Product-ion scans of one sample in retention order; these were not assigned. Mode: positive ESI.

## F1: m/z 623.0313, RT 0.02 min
strong (>30%): 623.032 540.004 477.986
medium (5-30%): 558.015 541.008 475.989 457.978 455.985 415.965 413.970 393.963 351.951 331.943 291.926 289.929

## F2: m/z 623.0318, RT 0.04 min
strong (>30%): 623.031 558.015 540.005 477.986
medium (5-30%): 541.009 478.987 475.992 455.983 415.968 413.970 393.963 351.950 331.944
weak (<5%): 457.980 353.949

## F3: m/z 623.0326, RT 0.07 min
strong (>30%): 623.032 558.016 540.004 477.985
medium (5-30%): 541.005 475.990 455.983 415.966 413.970 393.963 353.947 351.950 331.944 289.933
weak (<5%): 457.979 291.924

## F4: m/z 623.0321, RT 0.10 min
strong (>30%): 623.032 540.003
medium (5-30%): 558.015 541.006 478.986 477.986 475.990 455.982 415.966 413.970 393.964 331.943
weak (<5%): 457.982 353.947 351.950 289.930

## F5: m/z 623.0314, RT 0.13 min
strong (>30%): 623.031 540.004 477.984
medium (5-30%): 558.016 541.006 475.991 457.981 455.981 415.964 413.970 393.962 331.945 289.930
weak (<5%): 559.016 373.955 351.953

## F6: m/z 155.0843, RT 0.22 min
strong (>30%): 110.044 93.016 83.030
medium (5-30%): 95.032 82.022 81.014
weak (<5%): 111.047

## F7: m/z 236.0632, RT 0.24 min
strong (>30%): 177.045 162.021 148.988
medium (5-30%): 236.065 163.024
weak (<5%): 234.159 164.016

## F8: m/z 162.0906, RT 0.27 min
strong (>30%): 162.091 103.011 102.064 84.999
weak (<5%): 84.051 60.047

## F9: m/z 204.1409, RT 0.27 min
strong (>30%): 204.141 172.112
medium (5-30%): 173.115 100.084 84.998
weak (<5%): 87.014

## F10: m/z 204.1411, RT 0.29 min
strong (>30%): 204.141 172.113
medium (5-30%): 173.116 100.084 84.998
weak (<5%): 87.014

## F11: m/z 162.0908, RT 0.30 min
strong (>30%): 162.091 103.011 102.064 84.999
medium (5-30%): 84.051
weak (<5%): 160.110 104.014 103.067 60.048 58.033

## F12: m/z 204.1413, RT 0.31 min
strong (>30%): 204.141 172.113
medium (5-30%): 173.116 100.084 84.999
weak (<5%): 87.014

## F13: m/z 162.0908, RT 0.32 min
strong (>30%): 162.090 103.011 102.064 84.999
medium (5-30%): 120.055 84.051
weak (<5%): 130.040 103.066 101.032 60.052

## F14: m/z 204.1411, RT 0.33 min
strong (>30%): 204.141 172.112
medium (5-30%): 173.116 100.084 84.999
weak (<5%): 87.014

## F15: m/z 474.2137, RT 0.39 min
strong (>30%): 132.077 86.066
medium (5-30%): 288.191 268.090 172.113 152.034 137.021 136.038 133.080
weak (<5%): 260.184 87.071

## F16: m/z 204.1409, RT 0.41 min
strong (>30%): 204.141 172.113
medium (5-30%): 202.126 173.117 100.084 87.014 86.067

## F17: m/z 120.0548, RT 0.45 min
strong (>30%): 105.017 103.026 91.025 77.008
medium (5-30%): 120.055 118.039 104.030 102.019 95.020
weak (<5%): 106.022 93.040 78.011

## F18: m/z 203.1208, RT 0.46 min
strong (>30%): 172.112 146.037 144.057 143.049 118.039 100.084 86.066
medium (5-30%): 188.051 170.039 159.069 158.095 142.042 132.056 130.041 117.032 115.028 101.088 91.026
weak (<5%): 173.117 157.052 155.038 147.040 136.038 119.043 116.080 113.033 85.000

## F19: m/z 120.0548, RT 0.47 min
strong (>30%): 105.017 103.026 91.025 77.008
medium (5-30%): 120.055 118.040 104.030 102.017 95.020
weak (<5%): 106.020 92.029

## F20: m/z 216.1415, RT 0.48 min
strong (>30%): 216.142 99.016
medium (5-30%): 144.115 127.050 116.045 85.035 72.049 71.017 70.033
weak (<5%): 184.112 172.112 170.016 158.094 135.044 117.047 95.021 86.066

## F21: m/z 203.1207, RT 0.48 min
strong (>30%): 146.037 144.057 143.049 118.039
medium (5-30%): 188.052 172.112 170.039 159.070 142.041 132.056 130.040 117.033 115.028 100.084 91.025 86.067
weak (<5%): 155.037 147.041 132.077

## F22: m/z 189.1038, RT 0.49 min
strong (>30%): 146.036 143.049 118.039 115.027
medium (5-30%): 170.038 144.056 142.041 119.042 117.032 116.033 91.025 86.067
weak (<5%): 172.111 155.038 147.040 145.058 127.028

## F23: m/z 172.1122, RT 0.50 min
strong (>30%): 172.112 100.084
weak (<5%): 115.028 101.087 97.037 95.021

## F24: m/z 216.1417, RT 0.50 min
strong (>30%): 216.142 144.115 99.015
medium (5-30%): 127.050 116.044 85.035 72.049 70.033
weak (<5%): 184.115 172.112 170.015 158.095 156.984 152.986 145.118 135.043 134.035 132.077 128.985 125.036 117.047 107.022 100.021 99.052 95.020 86.067 84.051 73.052

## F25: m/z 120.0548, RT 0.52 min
strong (>30%): 105.017 103.026 91.025 77.007
medium (5-30%): 120.055 118.039 104.029 102.019 95.020
weak (<5%): 93.042 92.029 78.011

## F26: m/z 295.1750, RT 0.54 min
strong (>30%): 120.055
medium (5-30%): 278.147 252.167 219.070 193.088 175.042 166.065 143.094 136.051 121.057 103.026 86.067 84.015
weak (<5%): 191.074 170.120 152.035 149.058 147.022 131.025 130.025 110.043 91.024

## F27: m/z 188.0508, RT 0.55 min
strong (>30%): 143.049 118.039 115.028
medium (5-30%): 186.129 170.039 146.037 144.057 142.041 119.042 117.031 116.033 100.084 91.025 86.067
weak (<5%): 172.113 155.037

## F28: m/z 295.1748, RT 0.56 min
strong (>30%): 120.055
medium (5-30%): 252.166 219.072 175.040 166.064 147.021 143.095 136.051 121.058 103.025 84.014
weak (<5%): 278.149 193.088 148.025 130.024 119.024 91.025 86.067

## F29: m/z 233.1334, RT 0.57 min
strong (>30%): 86.067 74.028 72.049
medium (5-30%): 216.139 187.125 169.113 142.099 132.078 120.055 110.044 103.029 84.999 84.014
weak (<5%): 170.059 113.035 97.997 93.040 87.071 84.051 69.037

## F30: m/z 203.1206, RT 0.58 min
strong (>30%): 146.037 144.057 143.049 118.039
medium (5-30%): 188.051 170.039 159.070 142.042 132.076 132.056 130.040 117.032 115.028 91.026 86.067
weak (<5%): 160.054 155.037 147.040 119.042

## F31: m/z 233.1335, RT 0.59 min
strong (>30%): 86.067 74.028 72.049
medium (5-30%): 187.125 170.060 169.111 142.100 132.077 120.054 116.043 110.044 87.070 84.998 84.051 69.038
weak (<5%): 216.142 216.026 172.112 144.075 129.077 128.044 113.033

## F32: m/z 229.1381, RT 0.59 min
strong (>30%): 116.044 86.067 72.049 70.033
medium (5-30%): 229.139 142.063 121.058 120.054 84.999 84.050 74.029 69.038
weak (<5%): 181.039 151.017 144.081 141.079 132.078 113.081 110.042 87.070 71.036

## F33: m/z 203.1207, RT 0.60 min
strong (>30%): 146.037 144.057 143.050 118.039
medium (5-30%): 188.051 170.039 159.070 142.041 132.076 132.056 130.040 117.033 115.028 91.026 86.067
weak (<5%): 155.038 147.041 119.042

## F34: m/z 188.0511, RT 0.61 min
strong (>30%): 143.049 118.039 115.028
medium (5-30%): 186.129 170.040 146.036 144.056 142.042 119.042 117.032 116.033 100.084 91.025 86.067
weak (<5%): 155.039 147.039

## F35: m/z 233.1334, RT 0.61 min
strong (>30%): 132.077 86.067 74.029 72.049
medium (5-30%): 216.140 187.125 169.112 142.098 120.055 110.043 84.999 70.033
weak (<5%): 231.155 216.025 198.057 170.060 144.078 143.094 126.104 98.948 95.021 84.051 84.014 73.053 69.039

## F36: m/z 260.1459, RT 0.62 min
strong (>30%): 242.134 197.110 132.077 86.067 84.014 83.030
medium (5-30%): 243.120 196.126 159.069 152.084 132.057 129.040 124.974 102.027 101.043 85.018
weak (<5%): 200.107 198.113 188.107 188.052 184.053 170.039 144.057 141.037 130.041 104.079 95.031 84.051

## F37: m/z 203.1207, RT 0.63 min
strong (>30%): 146.037 144.057 143.049 118.039
medium (5-30%): 188.051 170.039 159.070 142.042 132.056 130.040 117.033 115.028 91.025 86.067
weak (<5%): 155.038 147.039 119.043

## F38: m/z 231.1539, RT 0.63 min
strong (>30%): 116.044 86.067 74.028 72.049 70.033
medium (5-30%): 132.077 84.998 69.038
weak (<5%): 229.139 170.060 169.114 144.078 142.099 142.063 141.080 117.046 87.071 84.014

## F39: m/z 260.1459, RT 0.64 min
strong (>30%): 242.134 197.110 132.078 86.067 84.014
medium (5-30%): 243.120 196.125 159.069 144.058 133.080 129.041 124.975 102.027 83.030
weak (<5%): 200.110 198.111 198.094 197.032 172.111 148.089 146.038 141.037 130.028 125.020 104.079 101.044 87.070

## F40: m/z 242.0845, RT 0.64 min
strong (>30%): 242.083 178.065 141.078 137.035 125.021 110.045 109.995 86.067 84.999 84.013 83.030
medium (5-30%): 224.075 197.109 196.125 179.037 172.110 165.032 164.019 156.052 152.084 136.054 132.079 129.078 113.081 95.031 91.025 84.051 81.042

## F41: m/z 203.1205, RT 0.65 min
strong (>30%): 146.037 144.057 143.049 118.039
medium (5-30%): 188.051 170.039 159.070 142.042 132.056 130.040 117.032 115.028 91.025 86.067
weak (<5%): 155.038 147.039 119.042

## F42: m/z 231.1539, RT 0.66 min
strong (>30%): 116.044 86.066 72.049 70.033
medium (5-30%): 132.078 87.071 84.998 74.028
weak (<5%): 229.139 187.124 144.078 142.098 98.949 71.037 69.037

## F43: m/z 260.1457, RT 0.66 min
strong (>30%): 242.134 197.109 132.077 86.067 84.014
medium (5-30%): 243.121 197.031 196.125 159.070 144.058 129.041 124.974 102.027 101.043 83.030
weak (<5%): 198.107 170.038 169.113 152.084 146.036 141.040 132.056 130.038 125.020 120.054 87.071 85.017 84.050

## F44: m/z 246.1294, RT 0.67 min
strong (>30%): 166.065 141.078 113.081 109.996 86.066
medium (5-30%): 233.025 215.012 212.074 187.088 167.067 156.079 155.095 144.116 142.082 132.077 125.033 124.013 114.082 110.045 97.995 88.009 87.025 85.008 84.050 69.997
weak (<5%): 138.067 135.989 96.051

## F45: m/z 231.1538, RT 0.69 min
strong (>30%): 116.044 86.066 72.049 70.033
medium (5-30%): 132.077 117.047 84.999 74.029 69.036
weak (<5%): 231.154 229.139 187.125 169.111 142.098 110.045 87.070

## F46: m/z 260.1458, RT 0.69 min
strong (>30%): 197.109 132.077 86.067 84.014
medium (5-30%): 242.134 196.125 188.052 159.071 152.084 144.057 129.041 124.975 102.027 83.030
weak (<5%): 243.120 242.063 198.113 184.052 146.037 141.042 133.080 130.041 120.054 104.079 101.043 87.069 85.018 84.051

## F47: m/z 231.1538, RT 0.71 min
strong (>30%): 116.044 86.067 72.049 70.033
medium (5-30%): 132.077 87.070 84.999 74.029 69.037
weak (<5%): 117.047 84.014

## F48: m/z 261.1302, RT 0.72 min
strong (>30%): 197.110 132.077 86.067 84.014
medium (5-30%): 243.121 242.133 242.063 196.124 188.050 170.040 159.069 148.089 144.058 132.056 130.039 129.041 125.020 120.054 102.027 85.018 83.030
weak (<5%): 198.111 152.084 146.036 133.079 110.044 101.043 95.029

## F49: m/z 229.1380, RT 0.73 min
strong (>30%): 116.044 86.066 72.049 70.033
medium (5-30%): 229.138 84.999 69.037
weak (<5%): 117.048 71.036

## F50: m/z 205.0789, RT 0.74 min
strong (>30%): 146.037 144.057 143.049 118.039
medium (5-30%): 188.051 170.039 159.070 147.040 142.041 132.056 130.040 119.042 117.033 115.028 91.025
weak (<5%): 155.037 145.059 86.066

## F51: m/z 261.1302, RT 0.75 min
strong (>30%): 197.110 132.077 86.067 84.014
medium (5-30%): 188.049 159.070 146.036 144.057 132.056 130.040 125.020 120.056 102.026 95.030 84.050 70.032
weak (<5%): 243.116 242.063 198.111 170.038 152.084 129.042 91.026 85.019 83.030

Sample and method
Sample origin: Collybia cirrhata
Instrument: impact HD
Extract: methanol
Material: mushroom fruiting body tissue
Setting: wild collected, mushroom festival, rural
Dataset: Mount Pisgah Mushrooms 2019 Samples
